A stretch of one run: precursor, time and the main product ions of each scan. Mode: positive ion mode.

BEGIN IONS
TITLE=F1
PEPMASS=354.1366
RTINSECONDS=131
89.008 141
135.030 218
168.059 304
180.061 598
181.069 161
182.075 248
192.062 160
209.066 438
210.074 790
211.080 578
225.086 999
227.100 287
233.091 266
241.140 172
263.105 187
309.112 525
335.132 253
354.137 415
END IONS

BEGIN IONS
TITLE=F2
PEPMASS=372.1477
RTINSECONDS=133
167.051 126
168.060 285
180.061 678
181.067 200
182.076 340
192.063 120
209.066 363
209.090 113
210.073 699
211.078 280
225.086 999
226.089 113
227.102 203
249.088 120
309.112 427
337.109 96
354.136 679
355.140 156
END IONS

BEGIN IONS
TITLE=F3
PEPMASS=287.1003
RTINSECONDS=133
72.049 67
77.006 66
84.999 52
86.066 100
95.020 104
105.005 999
106.009 75
107.022 78
123.055 54
129.077 117
137.036 53
147.057 61
149.073 56
151.015 110
156.057 116
183.071 78
229.079 61
230.113 211
END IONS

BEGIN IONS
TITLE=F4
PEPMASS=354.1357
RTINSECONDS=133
167.051 133
168.059 246
180.061 819
181.066 297
182.073 187
209.066 458
210.073 583
211.081 399
218.080 137
225.085 999
233.090 296
241.138 144
263.106 229
293.115 247
309.111 520
310.115 142
335.129 342
354.138 337
END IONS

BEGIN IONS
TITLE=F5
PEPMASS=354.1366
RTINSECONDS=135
167.050 122
180.060 368
181.066 150
182.076 156
195.073 121
206.078 108
209.066 387
210.074 467
211.080 219
225.086 999
226.089 199
233.092 207
241.138 159
263.104 197
309.112 431
310.116 135
335.130 238
354.137 314
END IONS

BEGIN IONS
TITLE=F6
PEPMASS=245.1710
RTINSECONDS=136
84.997 144
86.066 999
87.070 58
95.021 65
105.040 55
107.058 117
109.074 57
119.060 112
121.038 81
133.077 54
135.056 80
147.032 60
149.073 72
157.054 52
165.071 54
167.048 61
181.065 51
187.069 58
END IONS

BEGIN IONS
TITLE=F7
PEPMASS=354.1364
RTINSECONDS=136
180.061 454
181.066 133
182.076 156
195.073 100
209.066 430
210.072 599
211.079 234
225.086 999
226.089 155
233.093 224
245.093 94
249.087 104
263.104 151
293.117 111
309.112 475
310.114 101
335.131 226
354.137 326
END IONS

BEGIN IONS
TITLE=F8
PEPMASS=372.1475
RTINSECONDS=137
168.059 171
180.061 394
181.067 137
182.076 196
192.062 84
196.057 95
209.066 377
210.073 525
211.079 147
212.076 93
225.086 999
226.089 135
242.088 462
249.087 92
309.112 372
310.117 86
354.135 633
355.138 131
END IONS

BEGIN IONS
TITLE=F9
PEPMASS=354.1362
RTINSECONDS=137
168.060 141
180.061 466
181.066 185
182.076 199
192.062 129
209.066 475
210.073 611
211.080 295
225.086 999
226.089 154
233.091 401
241.138 168
263.104 258
293.117 267
309.111 478
335.131 402
336.131 155
354.139 422
END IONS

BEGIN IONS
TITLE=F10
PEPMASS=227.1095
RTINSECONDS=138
91.024 274
93.039 142
95.021 135
105.042 188
107.022 178
107.058 179
109.038 155
110.043 140
115.028 145
119.059 178
149.073 173
153.068 197
157.051 158
167.054 166
183.072 150
199.105 191
207.988 135
227.109 999
END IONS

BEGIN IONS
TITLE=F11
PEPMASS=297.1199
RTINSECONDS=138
94.036 176
104.021 99
106.037 135
120.054 172
121.038 101
122.034 228
123.042 122
135.031 124
136.037 454
149.036 151
162.020 150
163.055 125
194.077 199
224.092 265
236.092 159
279.103 144
295.132 999
297.119 678
END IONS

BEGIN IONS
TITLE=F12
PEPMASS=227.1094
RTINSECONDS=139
79.022 174
93.041 131
97.036 122
105.042 156
107.057 179
109.037 194
110.045 131
112.013 180
115.028 131
119.059 194
121.039 140
131.058 138
135.057 256
147.057 215
167.048 190
182.068 159
209.028 159
227.108 999
END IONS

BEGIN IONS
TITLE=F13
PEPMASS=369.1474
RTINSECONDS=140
89.008 347
116.044 73
125.034 86
127.008 94
135.030 999
136.034 128
168.059 59
180.059 107
210.071 65
225.084 128
241.108 97
242.111 69
251.104 84
269.119 108
273.107 60
328.194 87
367.176 74
369.147 440
END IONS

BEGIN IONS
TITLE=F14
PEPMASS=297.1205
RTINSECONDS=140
94.035 84
110.042 54
120.054 149
122.037 79
123.041 65
135.032 61
136.038 83
147.057 70
149.036 133
167.063 70
194.076 258
206.079 64
224.091 237
236.090 90
237.095 56
254.104 58
295.132 999
297.119 519
END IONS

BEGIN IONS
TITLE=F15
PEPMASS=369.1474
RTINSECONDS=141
89.008 332
107.021 123
110.042 95
116.044 176
127.008 97
135.031 999
136.035 108
137.037 92
158.033 158
168.057 117
180.060 130
210.073 173
225.087 102
242.089 119
251.107 89
273.105 140
367.177 122
369.148 384
END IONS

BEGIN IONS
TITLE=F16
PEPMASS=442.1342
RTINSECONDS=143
86.066 60
89.009 346
95.020 34
107.021 68
116.044 53
120.055 39
125.034 128
129.077 39
135.031 999
136.034 98
156.055 36
169.112 58
183.092 33
197.109 47
202.024 37
213.105 45
228.118 40
337.165 35
END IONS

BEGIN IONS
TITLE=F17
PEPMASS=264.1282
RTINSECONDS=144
70.032 57
84.998 24
93.041 30
103.025 128
105.041 20
116.044 256
117.044 26
120.054 999
121.040 28
121.057 83
125.071 33
128.044 21
131.035 28
216.095 48
244.092 72
END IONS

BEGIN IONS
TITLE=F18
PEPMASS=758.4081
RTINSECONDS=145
116.044 161
135.030 332
185.143 89
212.089 109
213.107 117
216.083 112
217.063 98
243.122 93
263.123 103
287.082 136
314.198 101
326.136 160
440.213 119
445.197 999
446.204 174
480.197 103
546.250 226
758.407 191
END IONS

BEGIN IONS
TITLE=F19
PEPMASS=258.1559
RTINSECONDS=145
69.036 22
84.050 25
84.998 999
86.001 65
97.036 109
99.016 31
107.058 25
115.048 73
121.040 21
133.077 25
144.078 82
149.072 29
173.085 26
199.078 140
END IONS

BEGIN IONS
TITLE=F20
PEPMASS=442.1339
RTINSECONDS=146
86.065 72
89.008 303
90.013 46
107.021 70
116.044 82
120.055 48
125.034 100
129.076 82
135.031 999
136.035 120
157.112 80
185.077 63
185.108 82
201.106 47
209.109 42
215.121 41
216.082 59
225.060 42
END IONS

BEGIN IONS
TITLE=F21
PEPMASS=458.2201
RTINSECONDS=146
84.050 136
86.066 396
116.044 222
120.039 190
129.077 999
143.095 112
159.054 864
177.067 113
197.110 546
201.106 113
216.081 637
217.083 116
225.108 548
241.126 180
242.134 201
282.132 143
341.207 181
440.211 146
END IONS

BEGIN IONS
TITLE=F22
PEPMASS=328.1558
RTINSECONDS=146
86.029 94
86.066 52
87.014 84
94.036 287
104.021 122
121.050 73
122.033 47
130.040 63
136.052 121
159.069 59
189.081 44
195.073 396
196.076 61
207.095 999
208.098 98
225.086 483
226.088 78
229.139 51
END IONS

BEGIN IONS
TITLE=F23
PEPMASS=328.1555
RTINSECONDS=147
70.032 59
86.029 86
86.066 79
87.014 111
94.036 328
104.021 129
116.043 48
130.040 64
136.051 124
159.068 71
195.074 416
196.077 66
207.095 999
208.099 99
225.086 437
226.090 88
245.116 46
328.155 47
END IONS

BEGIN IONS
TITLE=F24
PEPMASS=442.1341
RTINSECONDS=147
86.065 87
89.009 278
107.021 87
116.043 76
120.054 33
125.035 91
129.078 48
135.031 999
136.034 104
157.113 44
185.108 51
201.106 67
229.102 34
237.094 34
241.124 57
288.124 44
439.185 35
440.221 40
END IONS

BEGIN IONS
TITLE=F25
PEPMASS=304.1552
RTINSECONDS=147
86.066 77
110.043 69
130.040 174
132.056 357
135.028 71
142.042 113
144.057 400
146.036 102
151.016 57
159.070 999
160.073 98
165.070 55
170.039 218
188.051 369
189.057 60
285.113 52
287.129 67
302.138 80
END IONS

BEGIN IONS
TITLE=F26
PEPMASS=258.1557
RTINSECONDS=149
69.037 32
84.013 21
84.050 33
84.998 999
86.001 49
97.036 156
111.054 20
115.049 105
144.078 59
170.075 30
173.087 118
199.078 222
200.082 24
END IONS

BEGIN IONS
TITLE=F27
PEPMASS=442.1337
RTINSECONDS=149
86.067 53
89.008 311
90.013 25
95.021 32
107.021 57
110.043 29
116.044 47
120.056 23
125.034 75
129.078 34
135.031 999
136.034 104
158.006 30
171.055 25
183.092 26
241.126 42
439.196 24
440.198 35
END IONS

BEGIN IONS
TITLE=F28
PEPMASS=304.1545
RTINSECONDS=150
72.048 92
84.049 77
86.067 97
94.035 79
116.044 82
125.036 107
130.040 203
132.056 524
135.020 126
142.041 125
144.057 398
159.070 999
160.072 114
170.040 242
171.056 83
188.052 123
190.077 128
304.151 99
END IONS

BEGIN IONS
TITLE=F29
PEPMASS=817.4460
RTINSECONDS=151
135.031 418
143.095 99
171.092 274
245.146 137
270.166 100
285.144 135
326.136 100
356.185 311
400.215 115
441.277 110
445.199 999
446.201 217
469.274 310
546.252 214
698.388 190
699.396 105
815.429 298
817.443 565
END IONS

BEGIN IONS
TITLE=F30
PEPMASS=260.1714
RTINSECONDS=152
84.998 999
86.002 54
97.036 28
116.044 22
120.054 93
125.070 43
144.078 96
201.094 148
260.171 115
END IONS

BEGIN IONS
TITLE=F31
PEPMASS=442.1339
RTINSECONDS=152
70.032 48
86.066 61
89.008 308
90.013 40
95.020 35
107.022 64
116.043 48
120.056 37
125.035 97
127.007 45
129.077 33
135.031 999
136.035 112
158.005 34
185.078 39
229.080 29
241.126 54
396.225 73
END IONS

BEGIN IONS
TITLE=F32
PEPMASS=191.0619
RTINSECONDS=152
77.007 375
81.038 82
89.010 125
91.024 168
94.037 89
95.020 253
104.021 999
105.016 181
105.041 120
106.038 203
109.074 85
117.031 83
119.033 243
131.037 131
133.050 90
145.052 185
160.065 248
161.050 102
END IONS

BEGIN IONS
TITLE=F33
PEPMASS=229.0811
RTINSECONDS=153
91.025 66
93.040 70
107.057 87
109.038 56
128.037 84
135.056 95
141.046 428
142.049 58
154.043 124
155.046 52
156.058 158
169.066 52
172.054 78
184.093 52
199.068 999
200.071 119
211.070 85
229.080 215
END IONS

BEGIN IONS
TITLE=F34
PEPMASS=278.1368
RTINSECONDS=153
94.036 81
103.026 83
106.037 81
111.053 97
120.054 999
121.058 105
122.034 95
123.044 65
139.051 91
148.054 70
159.094 52
169.055 60
177.108 46
205.105 68
217.080 398
223.117 64
259.093 83
276.125 46
END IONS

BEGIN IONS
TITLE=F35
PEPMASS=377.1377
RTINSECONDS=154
116.044 22
120.055 36
149.037 37
151.016 93
172.066 145
173.073 25
198.048 44
200.063 52
216.060 87
243.073 999
244.075 150
245.074 21
287.079 63
359.126 50
377.137 355
END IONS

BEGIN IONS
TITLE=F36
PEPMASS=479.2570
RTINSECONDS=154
86.066 374
110.044 754
116.044 240
120.054 583
136.052 329
160.054 375
202.068 999
203.073 197
213.074 196
219.096 166
226.107 444
233.149 160
235.102 215
272.115 263
281.122 211
364.187 147
381.094 191
405.152 155
END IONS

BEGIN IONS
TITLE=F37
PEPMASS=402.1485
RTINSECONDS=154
86.066 76
107.022 168
116.044 158
129.076 75
135.029 54
139.016 94
149.037 284
151.016 944
152.020 63
163.018 50
181.030 160
191.051 138
193.030 104
202.068 56
226.084 58
269.068 90
287.079 999
288.083 189
END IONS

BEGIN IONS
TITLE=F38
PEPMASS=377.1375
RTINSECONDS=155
151.016 50
172.066 139
198.048 47
200.063 54
216.059 75
243.072 999
244.075 154
287.079 38
359.126 54
377.137 373
END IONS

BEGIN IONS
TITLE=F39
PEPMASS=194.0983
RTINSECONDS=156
77.006 67
87.013 185
91.024 999
92.027 93
93.028 162
94.036 56
103.025 104
104.022 84
105.025 136
105.041 75
106.037 247
107.044 320
108.053 428
118.039 51
120.054 213
143.049 139
147.068 55
158.073 105
END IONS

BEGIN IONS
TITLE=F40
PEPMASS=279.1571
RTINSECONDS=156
86.066 100
103.026 92
120.054 999
121.057 72
159.093 28
END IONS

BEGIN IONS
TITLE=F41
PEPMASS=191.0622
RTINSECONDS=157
77.006 345
78.004 38
79.023 52
91.025 138
94.035 36
95.020 136
95.056 53
96.016 66
103.026 55
104.021 999
105.018 188
106.037 182
107.042 49
119.034 60
131.035 50
145.053 164
146.059 44
191.060 43
END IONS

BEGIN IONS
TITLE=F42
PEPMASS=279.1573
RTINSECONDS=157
69.037 52
86.066 498
95.020 47
103.027 97
117.044 42
119.059 75
120.054 999
121.056 85
147.054 43
159.096 158
161.075 50
166.066 60
194.134 81
195.106 44
216.061 45
234.171 54
244.155 49
262.165 79
END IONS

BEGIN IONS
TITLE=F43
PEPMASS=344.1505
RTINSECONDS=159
167.051 64
168.060 999
169.063 131
170.075 59
180.061 268
181.068 169
182.075 63
197.088 264
198.075 38
198.089 42
199.081 86
309.113 39
326.140 58
END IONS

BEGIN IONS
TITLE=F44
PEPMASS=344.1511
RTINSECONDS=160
167.052 65
168.060 999
169.064 135
170.074 60
180.061 263
181.068 179
182.075 64
197.089 278
198.074 38
198.089 38
199.080 88
309.113 32
326.140 63
END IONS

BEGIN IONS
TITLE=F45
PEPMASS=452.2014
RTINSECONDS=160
84.014 48
99.027 310
127.024 110
130.025 184
136.015 39
145.037 999
146.040 63
153.043 177
177.014 59
181.041 163
199.053 346
200.056 33
211.053 43
220.121 116
256.079 134
257.080 29
274.091 64
323.152 34
END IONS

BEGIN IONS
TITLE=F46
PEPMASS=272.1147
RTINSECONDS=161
84.998 252
109.037 145
123.065 87
155.063 235
166.057 109
178.058 184
179.065 999
180.069 161
181.081 125
191.067 168
193.070 163
208.094 107
211.079 107
213.074 106
226.106 950
227.109 166
228.086 89
237.075 137
END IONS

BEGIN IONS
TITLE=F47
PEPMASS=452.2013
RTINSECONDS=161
84.013 57
99.026 398
127.025 117
130.025 307
136.015 56
145.037 999
146.041 70
153.043 184
177.012 159
177.997 40
181.041 153
195.024 36
199.053 351
200.056 38
211.055 56
220.120 57
256.079 100
274.089 66
END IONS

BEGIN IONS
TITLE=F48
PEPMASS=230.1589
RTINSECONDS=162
70.032 38
87.014 59
98.031 203
116.044 56
154.043 131
156.058 131
167.052 26
172.055 85
200.052 999
201.056 122
212.054 123
213.057 21
END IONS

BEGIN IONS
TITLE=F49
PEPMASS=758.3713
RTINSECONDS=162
145.037 211
185.109 156
198.069 157
216.081 165
314.161 329
346.152 363
422.199 602
423.200 166
440.209 435
451.228 163
453.203 159
479.221 999
480.225 213
497.231 455
498.232 175
550.296 234
568.309 196
596.301 255
END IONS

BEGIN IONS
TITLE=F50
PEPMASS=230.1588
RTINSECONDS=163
69.000 44
70.032 222
86.030 38
87.014 276
98.031 999
99.034 40
107.057 22
116.044 226
154.043 44
156.059 62
167.051 26
172.055 35
200.052 277
201.056 27
203.062 23
212.054 35
END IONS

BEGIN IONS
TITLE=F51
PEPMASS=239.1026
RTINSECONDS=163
70.032 75
77.006 38
89.009 149
90.016 179
91.024 71
94.036 64
100.047 771
106.037 84
116.023 91
128.045 999
135.030 50
180.060 38
181.060 36
182.075 44
208.081 39
209.089 58
212.089 145
239.103 118
END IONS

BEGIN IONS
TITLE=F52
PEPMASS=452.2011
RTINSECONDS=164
84.013 61
99.026 347
127.025 111
130.025 464
131.023 51
145.037 999
146.040 73
153.043 210
177.012 406
177.997 116
181.041 143
195.024 114
199.053 375
211.054 52
231.028 42
256.078 91
274.090 70
288.053 57
END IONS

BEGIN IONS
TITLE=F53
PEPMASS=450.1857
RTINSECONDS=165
84.013 77
99.026 346
120.054 98
127.025 86
130.025 698
131.023 94
145.037 999
153.043 207
177.012 666
177.997 180
181.041 124
195.025 212
199.053 419
231.027 74
256.079 105
274.090 104
288.053 123
306.065 82
END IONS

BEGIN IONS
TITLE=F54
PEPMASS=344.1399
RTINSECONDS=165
70.032 46
86.066 135
107.022 135
135.020 72
135.057 43
136.052 58
149.037 97
163.054 151
173.039 85
179.053 60
180.059 59
187.124 103
190.067 206
191.051 999
192.055 164
208.079 861
209.083 114
229.139 75
END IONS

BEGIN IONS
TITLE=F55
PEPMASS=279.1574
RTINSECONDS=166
86.066 213
93.041 23
103.026 88
120.054 999
121.057 74
163.017 23
166.065 45
262.165 43
263.006 27
277.120 523
END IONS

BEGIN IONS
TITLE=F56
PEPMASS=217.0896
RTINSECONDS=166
83.018 349
88.993 45
91.024 54
99.015 95
101.031 203
105.041 68
109.074 44
111.017 646
112.020 47
113.033 183
127.050 129
137.036 90
141.045 44
155.048 999
156.052 95
158.074 180
173.060 375
204.063 135
END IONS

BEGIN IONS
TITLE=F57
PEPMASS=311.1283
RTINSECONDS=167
130.040 117
158.038 226
194.077 60
204.063 428
205.069 134
206.078 135
217.072 584
218.079 999
219.085 411
220.093 108
230.080 164
231.087 62
232.094 55
234.076 840
235.079 156
276.089 469
277.093 86
294.100 114
END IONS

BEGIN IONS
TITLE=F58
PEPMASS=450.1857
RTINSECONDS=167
84.013 116
99.027 437
120.056 140
127.024 114
130.025 907
131.022 131
145.037 999
153.043 229
177.013 878
177.997 269
181.041 199
195.024 259
199.053 458
217.090 133
239.073 105
274.090 114
288.052 123
306.064 106
END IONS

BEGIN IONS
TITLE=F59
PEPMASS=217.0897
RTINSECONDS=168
83.018 483
91.023 59
93.040 50
99.015 119
101.031 173
105.042 58
107.058 52
111.017 728
113.032 307
127.050 219
135.094 71
137.036 73
137.071 61
155.048 999
156.052 98
158.075 81
173.060 479
217.089 74
END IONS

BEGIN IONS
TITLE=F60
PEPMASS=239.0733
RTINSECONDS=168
91.024 373
94.035 414
105.043 358
119.059 304
120.054 399
121.075 403
130.040 503
133.077 318
145.078 352
149.002 406
156.058 311
167.052 320
183.069 335
195.075 367
210.084 999
211.070 754
213.083 328
239.074 942
END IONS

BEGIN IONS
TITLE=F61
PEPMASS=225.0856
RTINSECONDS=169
77.007 370
78.004 35
95.020 146
96.017 38
104.021 785
105.006 999
106.009 70
106.035 24
130.014 34
147.032 38
196.069 69
207.074 270
208.078 34
225.086 94
END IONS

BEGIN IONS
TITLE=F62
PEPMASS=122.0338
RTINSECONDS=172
77.007 999
78.008 50
79.022 163
80.020 59
92.030 30
93.028 242
94.036 273
95.021 255
103.026 71
104.021 33
105.016 472
105.041 77
106.037 88
END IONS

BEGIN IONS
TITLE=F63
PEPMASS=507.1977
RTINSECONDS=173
94.037 28
104.021 41
105.006 29
120.054 50
121.050 24
122.035 32
207.075 91
225.086 409
226.090 70
243.096 37
263.117 26
265.083 999
265.127 36
266.086 173
267.071 41
267.106 102
267.149 30
505.234 33
END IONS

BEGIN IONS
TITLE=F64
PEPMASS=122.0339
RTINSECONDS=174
77.007 999
78.011 46
79.022 231
80.027 32
93.028 98
94.036 124
95.020 225
103.025 39
105.016 446
105.040 63
106.023 31
END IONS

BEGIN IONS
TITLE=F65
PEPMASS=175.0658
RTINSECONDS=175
77.007 44
89.008 48
91.024 121
95.020 22
104.021 62
105.017 32
117.031 71
118.039 348
119.040 34
128.026 45
130.040 56
132.019 21
145.053 999
146.056 123
157.054 106
158.060 29
175.066 151
END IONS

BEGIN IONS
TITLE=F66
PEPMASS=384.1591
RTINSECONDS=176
115.060 36
117.018 36
130.025 107
134.047 29
135.055 152
166.044 34
167.032 46
182.064 32
183.072 171
184.074 27
193.059 25
209.076 32
210.085 340
211.071 106
238.082 999
239.088 339
240.092 45
266.115 49
END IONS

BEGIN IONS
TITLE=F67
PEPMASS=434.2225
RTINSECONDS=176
112.049 37
120.055 49
147.067 27
149.060 28
234.087 356
235.089 44
244.118 53
246.087 44
257.151 51
262.130 80
263.133 27
275.163 81
279.157 36
282.111 32
287.163 999
288.166 221
305.173 37
417.207 29
END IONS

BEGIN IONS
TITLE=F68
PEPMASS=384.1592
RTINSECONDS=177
84.014 41
92.019 39
117.018 33
119.034 28
130.025 92
134.047 45
135.055 210
166.045 36
182.064 41
183.072 185
184.075 37
193.058 32
209.077 30
210.085 388
211.070 138
238.082 999
239.088 305
240.092 42
END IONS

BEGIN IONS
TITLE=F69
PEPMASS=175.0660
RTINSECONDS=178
77.007 83
89.009 72
91.024 184
103.026 28
104.020 32
105.018 53
105.041 65
115.027 36
117.030 105
118.038 307
128.036 47
130.041 73
133.026 54
145.052 999
146.056 100
157.053 116
158.059 51
175.066 99
END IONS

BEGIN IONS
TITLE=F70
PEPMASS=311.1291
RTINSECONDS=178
107.058 120
119.059 124
144.021 202
145.078 143
204.064 528
207.081 167
217.071 221
218.079 911
219.087 999
220.093 327
221.093 121
230.081 168
231.087 139
232.095 283
247.109 145
276.088 125
293.118 120
309.157 228
END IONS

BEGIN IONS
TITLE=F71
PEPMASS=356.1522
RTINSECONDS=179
86.066 286
89.008 171
91.024 999
135.031 451
136.039 207
167.053 155
168.060 219
180.061 273
182.077 322
183.083 119
210.074 675
211.081 154
227.102 163
253.101 168
270.135 129
308.148 228
309.114 399
337.131 117
END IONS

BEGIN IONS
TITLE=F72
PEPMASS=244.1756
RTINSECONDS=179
77.007 131
84.050 999
94.036 275
95.020 133
102.063 555
106.037 227
117.044 247
121.075 141
122.033 496
123.042 226
130.042 115
130.061 446
131.061 118
158.075 122
187.067 686
188.075 151
200.127 122
203.075 155
END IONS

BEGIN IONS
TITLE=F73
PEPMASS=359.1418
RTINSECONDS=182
89.008 96
93.028 14
94.035 19
107.021 18
121.026 16
125.034 20
135.031 227
136.034 15
167.052 39
168.059 106
169.063 16
180.061 90
181.065 19
198.073 81
210.074 76
211.080 13
236.088 14
359.142 999
END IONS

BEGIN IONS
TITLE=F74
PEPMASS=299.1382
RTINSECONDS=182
77.007 150
92.021 130
94.036 771
95.020 137
105.028 172
119.034 496
120.041 183
121.048 145
122.034 305
134.047 539
135.055 946
136.059 154
177.069 215
178.077 999
210.085 430
211.093 311
213.085 242
223.092 171
END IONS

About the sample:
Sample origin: Agaricus albolutescens
MS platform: impact HD
This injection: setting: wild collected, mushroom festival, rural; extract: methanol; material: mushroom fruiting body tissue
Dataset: Mount Pisgah Mushrooms 2019 Samples
Accession: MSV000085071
